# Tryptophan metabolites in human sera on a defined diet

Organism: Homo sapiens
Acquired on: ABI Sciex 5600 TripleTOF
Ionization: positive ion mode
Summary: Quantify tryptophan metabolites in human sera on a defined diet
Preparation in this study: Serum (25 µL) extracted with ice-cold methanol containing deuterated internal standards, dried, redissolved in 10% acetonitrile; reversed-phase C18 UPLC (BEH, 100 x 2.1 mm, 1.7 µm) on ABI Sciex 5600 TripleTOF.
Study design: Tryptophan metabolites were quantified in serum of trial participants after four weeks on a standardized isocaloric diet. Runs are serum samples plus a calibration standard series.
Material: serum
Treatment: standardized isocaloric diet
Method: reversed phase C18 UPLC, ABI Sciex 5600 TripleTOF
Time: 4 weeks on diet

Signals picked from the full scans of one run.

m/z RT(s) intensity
160.112 318 8.1e1
113.043 318 7.5e1
100.939 318 5.2e1
72.942 320 1.9e2
223.118 320 7.4e1
75.049 320 4.0e1
190.952 322 6.6e2
208.965 322 6.1e2
335.162 322 5.2e2
219.197 322 4.7e2
267.149 322 4.3e2
353.358 322 4.3e2
220.200 322 4.2e2
128.962 322 3.8e2
129.064 322 3.6e2
341.130 322 3.6e2
392.333 322 3.5e2
161.026 322 3.3e2
84.966 322 3.2e2
107.960 322 3.1e2
113.116 322 3.0e2
123.127 322 2.5e2
157.981 322 2.2e2
158.016 322 2.2e2
104.018 322 2.2e2
100.083 322 2.1e2
98.991 322 2.1e2
221.140 322 2.1e2
135.957 322 2.1e2
351.343 322 2.0e2
104.079 322 2.0e2
126.065 322 2.0e2
115.097 322 1.9e2
178.175 322 1.9e2
172.150 322 1.8e2
130.097 322 1.8e2
99.957 322 1.8e2
96.052 322 1.7e2
115.949 322 1.7e2
147.126 322 1.7e2
90.954 322 1.7e2
86.066 322 1.6e2
110.017 322 1.5e2
114.066 322 1.1e2
163.090 322 9.0e1
139.999 322 8.3e1
289.193 324 6.7e2
145.062 324 6.7e2
95.093 324 6.1e2
243.147 324 5.6e2
283.146 324 5.2e2
105.078 324 4.4e2
114.100 324 2.8e2
127.049 324 2.4e2
81.075 324 1.8e2
142.101 324 1.7e2
167.088 324 1.4e2
143.046 324 1.1e2
172.992 324 9.6e1
243.909 324 7.8e1
87.950 324 7.7e1
225.982 324 7.5e1
262.886 324 7.3e1
108.970 324 6.0e1
99.089 324 4.0e1
156.116 327 6.0e1
85.001 331 5.0e1
245.162 336 4.7e2
79.059 336 1.9e2
100.119 336 5.9e1
101.067 336 5.2e1
212.902 336 4.6e1
149.073 338 5.7e2
391.328 338 3.8e2
413.315 338 3.0e2
341.128 338 2.5e2
187.077 338 2.0e2
123.065 338 1.9e2
133.040 338 1.9e2
117.969 338 1.8e2
237.136 338 1.5e2
371.143 338 1.5e2
103.963 338 1.3e2
150.141 338 1.3e2
125.996 338 1.2e2
270.308 338 1.2e2
155.096 338 1.2e2
133.941 338 1.1e2
152.085 338 1.0e2
191.089 338 1.0e2
195.117 338 9.3e1
172.114 338 9.1e1
70.996 338 8.3e1
124.051 338 7.8e1
163.126 338 7.6e1
133.111 338 7.2e1
358.239 338 7.0e1
82.019 338 6.4e1
200.093 338 6.2e1
157.098 338 6.0e1
145.062 341 1.6e2
132.113 341 6.9e1
123.090 343 6.1e2
187.114 343 5.0e2
141.103 343 2.7e2
305.190 343 2.5e2
191.126 343 2.3e2
225.979 343 2.1e2
191.954 343 1.9e2
128.981 343 1.8e2
153.068 343 1.6e2
119.097 343 1.5e2
177.073 343 1.5e2
182.979 343 1.4e2
235.120 343 1.2e2
171.165 343 1.2e2
159.127 343 8.7e1
168.082 343 6.7e1
161.112 343 6.6e1
87.949 343 5.9e1
69.998 350 1.4e2
74.065 350 5.6e1
145.943 352 5.8e2
115.973 352 5.7e2
195.931 352 5.1e2
181.102 352 4.4e2
100.964 352 3.5e2
301.177 352 3.3e2
261.155 352 2.7e2
221.174 352 2.3e2
238.167 352 2.3e2
235.192 352 2.3e2
176.989 352 1.9e2
221.140 352 1.8e2
141.083 352 1.8e2
209.098 352 1.7e2
172.008 352 1.5e2
109.073 352 1.4e2
182.103 352 1.4e2
121.038 352 1.4e2
268.136 352 1.2e2
124.050 352 1.2e2
279.190 352 1.2e2
143.045 352 1.2e2
102.022 352 1.0e2
135.056 352 9.8e1
185.005 352 9.5e1
145.045 352 9.0e1
282.309 352 9.0e1
255.258 352 8.6e1
128.080 352 8.5e1
118.133 352 7.0e1
154.100 352 6.3e1
132.015 352 6.2e1
87.050 352 4.0e1
149.037 354 5.5e2
258.913 354 1.1e2
137.074 354 9.8e1
138.991 354 7.8e1
108.053 354 5.4e1
259.179 357 3.1e2
341.131 357 2.5e2
139.087 357 2.1e2
166.102 357 2.0e2
184.116 357 1.8e2
131.979 357 1.7e2
155.097 357 1.5e2
200.112 357 1.5e2
144.078 357 1.4e2
237.196 357 1.2e2
223.192 357 1.1e2
200.150 357 9.5e1
146.073 357 7.7e1
118.948 357 7.0e1
95.056 357 6.2e1
185.132 359 6.0e2
121.075 359 4.0e2
120.091 359 3.9e2
283.145 359 2.3e2
107.058 359 1.1e2
157.100 361 3.3e2
138.067 361 2.8e2
197.099 361 2.3e2
99.053 361 2.2e2
243.080 361 2.2e2
83.092 361 1.9e2
303.919 361 1.6e2
153.141 361 1.4e2
271.294 361 1.4e2
179.085 361 1.3e2
140.000 361 1.3e2
243.911 361 9.6e1
198.096 361 6.7e1
67.058 364 4.7e2
119.095 364 4.1e2
127.122 364 2.6e2
91.061 364 2.2e2
111.090 364 2.1e2
93.076 364 1.0e2
97.072 364 1.0e2
